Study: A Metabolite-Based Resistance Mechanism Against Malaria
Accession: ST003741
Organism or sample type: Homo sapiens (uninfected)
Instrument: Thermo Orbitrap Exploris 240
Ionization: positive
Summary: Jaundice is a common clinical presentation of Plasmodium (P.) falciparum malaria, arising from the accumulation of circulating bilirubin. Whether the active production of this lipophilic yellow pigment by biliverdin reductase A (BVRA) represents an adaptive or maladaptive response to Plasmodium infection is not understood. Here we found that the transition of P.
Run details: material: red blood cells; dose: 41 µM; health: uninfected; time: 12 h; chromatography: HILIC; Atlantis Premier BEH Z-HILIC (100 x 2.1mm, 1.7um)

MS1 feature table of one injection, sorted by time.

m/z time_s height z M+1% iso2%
538.467 44 4.2e5 - - -
534.436 44 4.1e5 - - -
582.456 44 4.0e5 - - -
420.331 44 4.0e5 - - -
626.974 44 3.6e5 2 81 -
464.394 44 3.3e5 - - -
551.434 44 3.2e5 - - -
680.478 44 3.2e5 - - -
813.572 44 3.1e5 2 97 -
646.454 44 3.1e5 - - -
738.608 44 2.8e5 - - -
673.299 44 2.6e5 - - -
670.508 44 2.4e5 - - -
536.415 44 2.2e5 - - -
476.394 44 2.1e5 - - -
654.514 44 1.8e5 - - -
480.389 45 6.6e5 - - -
347.315 45 6.4e5 - - -
478.373 45 5.4e5 - - -
61.607 45 5.2e5 - - -
594.493 45 4.9e5 - - -
151.096 45 4.9e5 - - -
626.483 45 4.8e5 - - -
66.499 45 4.7e5 - - -
612.503 45 4.5e5 - - -
572.417 45 4.4e5 2 51 -
392.336 45 4.3e5 - - -
434.347 45 4.1e5 - - -
568.477 45 4.1e5 - - -
448.363 45 4.1e5 - - -
392.373 45 4.0e5 - - -
524.415 45 4.0e5 - - -
522.436 45 3.9e5 - - -
78.060 45 3.9e5 - - -
492.389 45 3.9e5 - - -
465.378 45 3.8e5 - - -
355.281 45 3.7e5 - - -
464.357 45 3.7e5 - - -
63.496 45 3.7e5 - - -
566.425 45 3.5e5 - - -
